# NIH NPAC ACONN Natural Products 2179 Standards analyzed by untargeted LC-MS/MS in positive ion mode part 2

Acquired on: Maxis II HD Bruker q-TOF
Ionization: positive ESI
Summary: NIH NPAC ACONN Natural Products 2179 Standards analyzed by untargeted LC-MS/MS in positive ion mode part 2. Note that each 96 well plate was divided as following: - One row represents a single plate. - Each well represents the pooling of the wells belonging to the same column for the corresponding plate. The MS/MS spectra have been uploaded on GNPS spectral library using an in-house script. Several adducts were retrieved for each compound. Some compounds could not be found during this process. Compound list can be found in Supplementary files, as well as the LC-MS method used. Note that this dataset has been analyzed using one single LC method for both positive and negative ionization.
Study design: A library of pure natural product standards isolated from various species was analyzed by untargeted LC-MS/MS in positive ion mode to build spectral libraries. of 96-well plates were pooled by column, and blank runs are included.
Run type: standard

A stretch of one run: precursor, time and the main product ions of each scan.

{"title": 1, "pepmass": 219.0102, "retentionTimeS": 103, "data": [[80.996, 4], [91.055, 4], [97.008, 10], [99.004, 13], [105.958, 2], [111.960, 2], [117.018, 4], [122.084, 2], [122.989, 3], [125.954, 3], [134.957, 3], [138.957, 2], [139.002, 3], [140.995, 22], [141.987, 3], [142.973, 5], [143.930, 4], [143.983, 30], [145.977, 3], [157.006, 2], [158.955, 13], [159.007, 100], [161.022, 4], [162.044, 2], [167.001, 3], [168.951, 3], [170.991, 3], [178.044, 2], [178.943, 3], [201.006, 5], [203.139, 2], [219.010, 10]]}

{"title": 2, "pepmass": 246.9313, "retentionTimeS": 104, "data": [[74.985, 3], [78.996, 5], [90.903, 11], [97.002, 4], [99.004, 5], [108.915, 14], [109.978, 4], [117.015, 4], [118.906, 4], [125.001, 27], [125.970, 5], [126.925, 4], [128.004, 3], [139.007, 3], [140.997, 18], [143.014, 27], [143.983, 24], [144.937, 3], [145.940, 3], [148.031, 3], [153.895, 30], [154.890, 3], [159.007, 100], [160.010, 3], [161.010, 3], [161.993, 5], [168.918, 17], [168.993, 29], [171.904, 50], [173.904, 8], [184.964, 3], [186.928, 58], [187.002, 47], [189.913, 11], [204.939, 5], [215.967, 3]]}

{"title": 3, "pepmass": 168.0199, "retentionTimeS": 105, "data": [[70.001, 6], [72.937, 4], [74.007, 5], [79.008, 16], [84.958, 4], [85.002, 5], [86.017, 5], [87.019, 4], [90.900, 9], [90.989, 9], [91.985, 32], [92.085, 4], [92.991, 12], [95.024, 6], [97.015, 5], [99.015, 8], [100.001, 97], [100.064, 4], [100.992, 21], [101.006, 29], [101.999, 67], [102.972, 10], [103.000, 14], [108.017, 100], [109.007, 44], [110.011, 7], [111.004, 25], [118.016, 12], [120.010, 6], [120.977, 17], [134.958, 6], [137.013, 11], [138.018, 31], [140.945, 6], [152.932, 6], [155.023, 14]]}

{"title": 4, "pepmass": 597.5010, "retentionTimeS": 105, "data": [[76.069, 12], [152.949, 12], [154.994, 13], [170.952, 17], [172.997, 10], [185.951, 8], [237.978, 9], [238.952, 8], [254.980, 9], [261.035, 9], [301.706, 9], [330.983, 13], [369.894, 7], [386.465, 10], [395.481, 10], [422.016, 7], [442.496, 22], [451.501, 15], [454.938, 8], [461.873, 8], [480.491, 9], [498.497, 9], [499.012, 8], [499.491, 9], [507.060, 13], [507.494, 22], [509.813, 8], [516.524, 8], [519.493, 60], [520.007, 16], [520.486, 7], [528.504, 100], [529.494, 11], [538.504, 9], [543.966, 10], [545.957, 18]]}

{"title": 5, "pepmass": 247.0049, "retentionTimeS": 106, "data": [[70.060, 3], [79.019, 4], [80.993, 5], [89.957, 3], [90.903, 12], [90.949, 8], [99.004, 3], [108.065, 3], [108.913, 17], [118.911, 5], [123.014, 5], [124.089, 5], [125.002, 27], [126.926, 4], [127.991, 4], [140.996, 31], [141.999, 3], [142.986, 5], [143.012, 64], [143.984, 40], [148.088, 5], [153.895, 34], [154.873, 3], [157.013, 4], [159.007, 100], [168.918, 70], [168.993, 49], [171.904, 88], [172.910, 3], [173.902, 4], [176.981, 3], [186.078, 5], [186.930, 92], [187.002, 81], [189.916, 34], [204.938, 14]]}

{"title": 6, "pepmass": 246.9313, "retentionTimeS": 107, "data": [[79.012, 5], [79.021, 5], [90.904, 19], [97.008, 27], [103.054, 4], [108.915, 8], [109.982, 5], [119.004, 3], [124.968, 6], [125.001, 32], [125.969, 8], [127.987, 3], [131.088, 3], [136.944, 4], [140.998, 27], [142.981, 4], [143.013, 63], [143.984, 55], [153.894, 49], [153.965, 4], [157.010, 9], [159.007, 100], [161.994, 4], [165.045, 3], [167.951, 3], [168.918, 48], [168.992, 51], [171.904, 68], [171.978, 3], [185.007, 7], [186.929, 90], [187.001, 65], [187.922, 5], [189.915, 11], [204.940, 8], [246.930, 4]]}

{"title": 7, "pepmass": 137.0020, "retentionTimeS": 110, "data": [[74.975, 4], [77.960, 4], [77.988, 17], [78.996, 4], [79.019, 6], [80.022, 3], [81.056, 4], [86.003, 25], [86.992, 78], [87.092, 5], [87.910, 5], [87.929, 5], [92.993, 5], [95.009, 100], [95.997, 97], [97.011, 19], [99.002, 5], [101.996, 6], [104.014, 45], [105.009, 8], [108.008, 4], [109.986, 5], [116.006, 7], [118.952, 10], [124.995, 3], [125.014, 5]]}

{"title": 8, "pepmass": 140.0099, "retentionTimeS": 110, "data": [[78.953, 9], [78.995, 47], [79.020, 27], [80.991, 11], [88.993, 10], [90.990, 11], [97.006, 100], [99.005, 39], [101.995, 13], [105.962, 6], [109.943, 12], [110.982, 8], [111.996, 6], [118.993, 15], [120.995, 17], [122.975, 15], [124.965, 43], [125.002, 21], [125.970, 39], [127.948, 7], [129.130, 7]]}

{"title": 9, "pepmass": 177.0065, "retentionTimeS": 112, "data": [[76.998, 9], [77.987, 2], [78.989, 2], [79.023, 2], [86.003, 34], [86.995, 21], [87.997, 7], [91.053, 4], [94.987, 6], [95.009, 100], [95.115, 3], [96.007, 29], [97.001, 10], [98.986, 2], [104.014, 47], [105.013, 11], [106.012, 2], [108.009, 3], [108.997, 3], [116.006, 19], [117.005, 16], [118.001, 13], [118.999, 2], [125.011, 8], [126.010, 15], [127.007, 2], [146.008, 7], [147.005, 12], [159.007, 2]]}

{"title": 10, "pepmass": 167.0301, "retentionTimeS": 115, "data": [[71.918, 10], [79.002, 10], [80.999, 9], [85.965, 8], [86.003, 23], [87.019, 8], [91.987, 34], [92.060, 9], [93.955, 9], [95.009, 19], [95.025, 13], [97.008, 29], [100.001, 68], [100.968, 8], [100.991, 10], [101.009, 17], [101.999, 100], [103.980, 13], [104.015, 13], [108.019, 24], [108.945, 11], [109.006, 16], [111.004, 21], [116.999, 14], [118.888, 9], [120.962, 11], [123.989, 8], [125.009, 17], [125.968, 11], [129.015, 9], [138.018, 24], [150.950, 8], [151.998, 10], [153.956, 14], [156.933, 8], [157.007, 8]]}

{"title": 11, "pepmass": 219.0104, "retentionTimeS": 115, "data": [[99.003, 3], [106.956, 3], [108.991, 3], [111.076, 2], [113.020, 4], [122.991, 3], [125.972, 7], [130.008, 5], [134.955, 4], [134.982, 2], [140.962, 3], [140.999, 15], [142.976, 4], [143.984, 43], [145.985, 6], [154.964, 3], [157.012, 6], [158.955, 10], [159.008, 100], [160.014, 3], [161.007, 2], [176.980, 3], [194.994, 3], [200.994, 5], [219.010, 18]]}

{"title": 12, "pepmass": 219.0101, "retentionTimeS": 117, "data": [[72.938, 2], [78.991, 7], [79.022, 3], [90.987, 6], [92.976, 3], [97.008, 3], [99.007, 5], [107.959, 4], [110.941, 4], [110.996, 6], [116.004, 7], [119.049, 4], [122.986, 6], [125.957, 5], [127.966, 4], [140.996, 8], [141.995, 6], [143.932, 12], [143.985, 46], [144.964, 4], [147.046, 2], [152.861, 2], [152.966, 3], [158.951, 10], [158.980, 3], [159.008, 100], [160.998, 5], [161.997, 4], [168.954, 4], [175.023, 5], [180.979, 2], [181.018, 2], [185.006, 4], [201.009, 4], [202.017, 4], [219.014, 6]]}

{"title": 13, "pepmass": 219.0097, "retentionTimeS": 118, "data": [[76.993, 5], [78.989, 3], [79.019, 13], [80.958, 3], [87.996, 4], [91.057, 4], [95.009, 4], [97.006, 3], [99.002, 3], [118.990, 4], [119.047, 5], [125.002, 4], [125.906, 3], [127.007, 4], [129.031, 5], [132.969, 3], [134.979, 3], [140.997, 30], [143.933, 6], [143.984, 57], [144.971, 5], [145.978, 9], [147.011, 3], [152.970, 3], [152.991, 6], [156.998, 4], [158.956, 7], [159.007, 100], [163.990, 3], [177.026, 3], [178.997, 3], [184.008, 3], [194.982, 3], [196.961, 4], [202.017, 5], [219.009, 10]]}

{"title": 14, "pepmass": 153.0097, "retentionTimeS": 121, "data": [[74.930, 2], [78.980, 5], [78.995, 16], [79.021, 6], [88.977, 2], [89.899, 2], [90.980, 10], [93.957, 3], [93.975, 2], [96.920, 2], [97.009, 100], [101.013, 7], [104.996, 13], [108.973, 3], [108.991, 17], [109.011, 6], [110.019, 17], [114.999, 3], [118.015, 18], [118.971, 4], [118.986, 4], [120.025, 3], [120.990, 4], [123.009, 12], [124.986, 2], [125.957, 3], [132.013, 6], [135.927, 2], [138.999, 14], [140.006, 3], [140.982, 30], [141.016, 38], [141.987, 12]]}

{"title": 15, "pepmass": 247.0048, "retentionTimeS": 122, "data": [[87.901, 3], [90.886, 4], [90.904, 12], [99.003, 2], [105.036, 2], [108.914, 7], [109.980, 5], [118.909, 3], [125.002, 10], [125.969, 7], [126.930, 4], [135.927, 2], [138.995, 4], [140.996, 16], [142.001, 3], [143.013, 22], [143.918, 3], [143.984, 30], [149.037, 3], [153.892, 22], [159.008, 100], [160.003, 3], [166.997, 3], [168.917, 23], [168.992, 21], [171.905, 32], [171.981, 3], [173.894, 2], [176.980, 2], [177.025, 2], [186.929, 52], [186.964, 2], [187.003, 51], [189.856, 3], [189.919, 10], [204.940, 6]]}

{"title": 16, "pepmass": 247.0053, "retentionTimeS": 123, "data": [[78.997, 3], [89.965, 2], [90.887, 2], [90.904, 18], [97.007, 6], [99.000, 5], [108.913, 5], [118.905, 2], [125.001, 24], [125.972, 8], [126.925, 9], [127.986, 8], [140.996, 14], [143.012, 35], [143.984, 32], [145.010, 2], [153.894, 15], [154.078, 2], [159.007, 100], [160.010, 5], [162.001, 2], [168.918, 37], [168.990, 25], [169.919, 6], [171.906, 44], [171.983, 3], [173.899, 3], [179.037, 3], [186.029, 2], [186.886, 4], [186.928, 70], [187.003, 54], [188.928, 3], [189.914, 15], [200.043, 3], [204.938, 11]]}

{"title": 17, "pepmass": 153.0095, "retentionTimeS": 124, "data": [[78.997, 44], [79.021, 18], [88.990, 8], [90.983, 3], [93.015, 4], [97.008, 100], [100.007, 5], [100.944, 3], [101.013, 26], [104.995, 27], [106.974, 5], [107.939, 3], [108.965, 3], [108.991, 10], [109.011, 12], [110.019, 17], [115.019, 7], [115.052, 3], [117.904, 3], [118.016, 15], [119.017, 8], [122.935, 2], [122.971, 6], [123.007, 25], [123.971, 3], [124.008, 3], [124.980, 5], [125.001, 3], [127.005, 7], [138.960, 7], [138.998, 4], [140.978, 32], [141.016, 33], [141.985, 17], [142.990, 7], [150.962, 3]]}

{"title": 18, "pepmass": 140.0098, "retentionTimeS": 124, "data": [[76.960, 24], [78.994, 32], [79.022, 25], [80.993, 27], [88.958, 10], [90.988, 7], [97.009, 100], [97.994, 12], [99.003, 85], [108.998, 20], [109.978, 17], [110.009, 12], [117.010, 24], [119.019, 13], [123.974, 7], [124.966, 75], [125.971, 22], [127.984, 15]]}

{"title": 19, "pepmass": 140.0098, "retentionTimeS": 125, "data": [[78.999, 18], [79.020, 7], [80.991, 18], [90.988, 8], [91.067, 4], [91.949, 6], [94.971, 4], [96.005, 8], [97.008, 100], [99.001, 28], [101.989, 8], [104.010, 5], [104.993, 10], [108.993, 7], [109.949, 9], [110.984, 6], [115.021, 6], [117.014, 5], [119.009, 5], [122.975, 3], [124.965, 24], [124.998, 4], [127.952, 12]]}

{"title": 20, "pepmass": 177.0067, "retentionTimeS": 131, "data": [[76.997, 6], [77.993, 7], [78.993, 4], [86.003, 35], [86.995, 19], [87.998, 8], [95.009, 100], [96.005, 30], [97.005, 7], [104.014, 48], [105.012, 11], [106.011, 4], [107.001, 3], [116.006, 17], [117.004, 14], [118.001, 7], [125.011, 8], [126.010, 4], [146.007, 3], [147.004, 7], [174.985, 3]]}

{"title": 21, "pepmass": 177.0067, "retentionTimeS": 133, "data": [[76.996, 8], [77.989, 4], [78.991, 4], [85.987, 5], [86.004, 36], [86.994, 17], [87.998, 7], [88.993, 4], [91.055, 6], [95.009, 100], [96.007, 34], [97.003, 13], [99.989, 2], [104.014, 43], [105.012, 15], [106.010, 3], [107.993, 2], [108.997, 6], [109.989, 2], [116.005, 21], [117.003, 27], [118.000, 6], [118.987, 3], [125.011, 11], [126.007, 6], [137.999, 2], [146.004, 3], [147.006, 15], [174.986, 6]]}

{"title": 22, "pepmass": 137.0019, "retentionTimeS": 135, "data": [[69.976, 3], [72.937, 3], [73.973, 5], [76.996, 8], [77.956, 3], [77.987, 41], [78.986, 3], [79.020, 9], [84.886, 6], [86.002, 19], [86.993, 85], [87.067, 3], [87.913, 4], [87.992, 8], [89.967, 3], [95.009, 100], [95.903, 3], [95.999, 90], [97.004, 12], [99.006, 7], [102.953, 5], [103.995, 8], [104.016, 56], [105.018, 3], [108.012, 12], [108.956, 2], [116.006, 25], [116.967, 3], [117.999, 4], [118.950, 3], [119.920, 5], [120.961, 5], [125.011, 22]]}

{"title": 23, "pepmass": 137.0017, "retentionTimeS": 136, "data": [[73.971, 4], [74.013, 4], [76.999, 5], [77.987, 35], [78.060, 3], [86.002, 36], [86.993, 98], [87.927, 8], [87.996, 20], [89.921, 3], [89.977, 3], [90.968, 4], [95.009, 100], [95.998, 88], [97.004, 13], [98.973, 4], [104.014, 92], [104.073, 3], [105.013, 7], [107.001, 4], [108.011, 10], [112.105, 4], [116.006, 28], [117.999, 3], [118.948, 6], [120.002, 5], [125.011, 18], [125.997, 3]]}

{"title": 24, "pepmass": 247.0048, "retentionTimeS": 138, "data": [[90.902, 6], [97.008, 4], [99.005, 4], [108.909, 2], [109.981, 2], [125.002, 20], [125.968, 6], [126.924, 5], [136.137, 2], [140.994, 21], [143.013, 41], [143.982, 34], [153.895, 27], [155.892, 2], [159.007, 100], [168.918, 28], [168.992, 19], [171.880, 2], [171.905, 29], [171.977, 6], [172.917, 3], [186.897, 2], [186.929, 57], [187.003, 40], [187.108, 2], [189.915, 13], [204.939, 7]]}

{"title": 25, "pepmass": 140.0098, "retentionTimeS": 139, "data": [[78.972, 20], [78.996, 97], [80.994, 42], [88.994, 19], [90.988, 12], [93.996, 33], [96.968, 21], [97.008, 100], [97.999, 18], [99.003, 97], [100.010, 18], [104.994, 12], [105.044, 11], [106.957, 22], [110.011, 29], [110.985, 13], [113.019, 12], [117.014, 12], [118.012, 12], [119.013, 15], [122.962, 10], [122.988, 14], [123.978, 24], [124.964, 66], [125.004, 21], [125.971, 29], [127.993, 10], [129.969, 19], [134.955, 28]]}

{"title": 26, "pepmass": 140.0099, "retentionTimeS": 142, "data": [[78.957, 20], [78.995, 72], [79.015, 9], [80.992, 51], [88.979, 15], [88.993, 28], [90.966, 10], [90.989, 9], [97.007, 67], [98.001, 13], [99.002, 100], [101.990, 10], [106.955, 12], [108.984, 17], [110.010, 14], [111.026, 13], [113.018, 10], [118.029, 12], [118.993, 10], [119.012, 12], [120.952, 6], [122.949, 6], [124.967, 45], [125.004, 18], [125.970, 15], [127.948, 6], [128.993, 7], [131.995, 11]]}

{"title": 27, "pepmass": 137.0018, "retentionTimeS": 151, "data": [[76.997, 7], [77.986, 29], [78.013, 3], [78.038, 3], [86.002, 29], [86.937, 4], [86.992, 85], [87.927, 4], [87.997, 23], [89.992, 6], [95.009, 100], [95.999, 87], [97.002, 17], [102.949, 2], [103.978, 3], [104.014, 63], [104.988, 3], [106.010, 2], [107.986, 3], [116.007, 18], [118.947, 6], [120.956, 3], [122.035, 6], [125.011, 11], [134.020, 3], [134.922, 3], [134.979, 6]]}

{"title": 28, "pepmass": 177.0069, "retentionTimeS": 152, "data": [[77.000, 5], [77.988, 5], [79.019, 3], [86.003, 33], [86.994, 11], [87.997, 9], [91.056, 4], [95.009, 100], [96.004, 45], [97.005, 18], [97.999, 6], [102.954, 2], [104.014, 50], [105.012, 16], [107.998, 3], [108.998, 11], [116.005, 24], [117.005, 10], [117.999, 11], [125.011, 7], [126.010, 7], [138.006, 2], [146.008, 8], [147.005, 11]]}

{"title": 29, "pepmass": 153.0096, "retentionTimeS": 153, "data": [[74.929, 4], [78.012, 6], [78.996, 41], [79.024, 5], [80.005, 9], [84.979, 5], [87.956, 5], [88.946, 7], [88.992, 13], [90.946, 14], [90.974, 8], [92.011, 7], [97.008, 100], [100.007, 5], [101.014, 15], [102.908, 5], [104.995, 15], [108.958, 4], [108.987, 15], [109.011, 14], [109.990, 4], [110.019, 15], [115.014, 6], [118.015, 11], [120.992, 5], [123.006, 29], [125.006, 8], [127.003, 4], [138.825, 5], [138.987, 4], [140.947, 6], [140.981, 45], [141.021, 35], [141.138, 6], [141.994, 13], [151.149, 4]]}

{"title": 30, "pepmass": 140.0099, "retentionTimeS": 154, "data": [[78.997, 23], [79.022, 14], [80.019, 9], [80.987, 6], [86.992, 9], [88.990, 6], [92.056, 8], [97.008, 100], [98.002, 9], [99.003, 69], [110.018, 12], [113.020, 8], [119.013, 15], [122.987, 16], [124.929, 7], [124.965, 36], [125.970, 12], [126.996, 10], [140.012, 7]]}

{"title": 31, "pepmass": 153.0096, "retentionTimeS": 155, "data": [[72.940, 5], [74.929, 4], [78.996, 24], [79.018, 10], [88.994, 25], [90.976, 5], [97.007, 100], [101.015, 13], [104.957, 3], [104.997, 8], [105.964, 10], [106.977, 3], [106.993, 3], [107.984, 6], [108.959, 9], [108.992, 5], [109.007, 6], [110.018, 18], [115.015, 5], [115.070, 3], [116.909, 5], [118.016, 25], [118.985, 4], [123.007, 21], [123.115, 5], [123.979, 14], [127.974, 7], [139.005, 10], [140.981, 21], [141.015, 33], [142.996, 12]]}

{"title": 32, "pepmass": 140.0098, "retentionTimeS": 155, "data": [[78.995, 53], [79.020, 6], [80.987, 14], [88.974, 7], [88.993, 8], [91.969, 12], [96.968, 14], [97.007, 100], [99.004, 68], [106.965, 10], [108.989, 10], [110.012, 13], [117.013, 7], [120.015, 10], [124.966, 17], [127.953, 9], [128.997, 13], [129.966, 12]]}

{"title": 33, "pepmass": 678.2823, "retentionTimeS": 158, "data": [[85.027, 26], [109.101, 12], [127.038, 12], [129.056, 7], [137.097, 18], [147.040, 7], [170.996, 11], [177.006, 8], [185.007, 12], [187.147, 7], [189.006, 13], [191.021, 10], [203.021, 25], [225.078, 7], [237.032, 8], [245.038, 10], [281.057, 7], [307.089, 22], [353.080, 7], [357.188, 7], [395.093, 13], [461.239, 6], [492.233, 7], [500.228, 10], [523.125, 10], [524.143, 7], [557.313, 7], [559.297, 8], [566.249, 13], [573.273, 14], [601.297, 7], [639.221, 10], [639.285, 100], [639.783, 77], [640.285, 26], [640.796, 8]]}

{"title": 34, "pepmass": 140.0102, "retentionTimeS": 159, "data": [[78.997, 9], [90.987, 20], [96.876, 7], [97.007, 39], [99.002, 100], [107.962, 11], [115.054, 24], [117.011, 9], [119.014, 11], [122.968, 12], [124.965, 42], [125.972, 14]]}

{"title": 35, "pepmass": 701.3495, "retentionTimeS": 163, "data": [[91.052, 10], [117.070, 6], [119.046, 7], [119.084, 5], [129.070, 7], [131.083, 13], [133.102, 7], [141.073, 5], [142.076, 6], [143.084, 13], [145.102, 14], [155.085, 38], [156.090, 5], [157.103, 18], [159.086, 5], [159.115, 7], [168.094, 32], [169.100, 10], [171.116, 16], [173.132, 8], [181.103, 8], [183.079, 8], [183.116, 100], [184.120, 15], [193.110, 6], [194.107, 4], [199.115, 6], [201.128, 36], [202.133, 9], [211.111, 18], [217.122, 10], [219.135, 8], [229.124, 33], [247.134, 19], [295.145, 7], [351.218, 8]]}

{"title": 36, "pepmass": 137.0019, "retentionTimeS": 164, "data": [[70.979, 3], [76.998, 2], [77.903, 4], [77.988, 35], [78.981, 9], [78.991, 10], [85.964, 3], [86.001, 13], [86.968, 7], [86.993, 94], [87.116, 4], [87.927, 7], [87.999, 5], [88.043, 5], [95.009, 100], [95.967, 8], [95.997, 77], [96.999, 28], [99.975, 6], [102.953, 6], [103.921, 3], [104.014, 55], [105.002, 5], [116.005, 22], [118.952, 5], [118.991, 10], [121.072, 4], [121.914, 4], [122.962, 4], [125.012, 11], [126.013, 3]]}

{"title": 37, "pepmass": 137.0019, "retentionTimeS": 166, "data": [[71.007, 5], [72.939, 6], [76.996, 15], [77.988, 25], [78.995, 4], [86.003, 37], [86.952, 6], [86.993, 100], [87.928, 4], [88.005, 8], [89.997, 3], [90.947, 4], [92.923, 3], [95.010, 95], [95.998, 90], [96.996, 5], [97.011, 4], [99.010, 8], [102.954, 15], [104.014, 92], [107.004, 8], [108.011, 5], [109.970, 3], [116.006, 66], [116.991, 3], [118.002, 8], [118.947, 8], [120.001, 7], [125.009, 6], [134.977, 4]]}

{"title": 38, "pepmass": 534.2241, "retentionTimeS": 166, "data": [[71.047, 10], [85.029, 8], [97.030, 13], [98.974, 24], [109.104, 11], [116.985, 38], [121.105, 10], [128.992, 8], [129.063, 11], [133.105, 9], [134.995, 12], [135.118, 9], [153.008, 9], [176.990, 82], [178.989, 12], [189.169, 12], [195.001, 100], [196.003, 9], [201.162, 12], [203.183, 14], [213.012, 26], [233.152, 10], [237.011, 60], [238.016, 8], [241.197, 14], [255.002, 30], [279.038, 9], [377.322, 23], [395.333, 15], [423.326, 34], [441.339, 8], [456.216, 47], [456.716, 17], [457.215, 21], [465.262, 8], [525.293, 36]]}

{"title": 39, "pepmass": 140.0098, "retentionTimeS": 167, "data": [[75.973, 5], [78.960, 7], [78.996, 9], [80.994, 19], [88.992, 9], [90.971, 7], [97.007, 100], [99.001, 54], [106.982, 14], [107.031, 14], [108.990, 11], [109.977, 17], [110.008, 5], [117.015, 18], [119.013, 10], [122.947, 15], [122.967, 10], [122.985, 11], [124.966, 47], [125.000, 23], [125.973, 27], [127.953, 8]]}

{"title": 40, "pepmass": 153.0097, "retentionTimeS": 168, "data": [[72.938, 11], [74.936, 9], [78.997, 57], [79.021, 53], [85.912, 4], [88.961, 4], [88.991, 18], [90.950, 7], [90.979, 24], [96.990, 13], [97.009, 100], [101.013, 18], [104.997, 24], [108.917, 5], [108.987, 18], [109.011, 10], [110.019, 3], [111.028, 9], [112.941, 8], [115.023, 4], [118.013, 6], [120.007, 6], [122.968, 14], [123.007, 37], [123.977, 8], [124.992, 12], [126.974, 5], [127.003, 5], [137.926, 6], [139.005, 21], [140.982, 12], [141.018, 36], [141.990, 15], [150.967, 6]]}
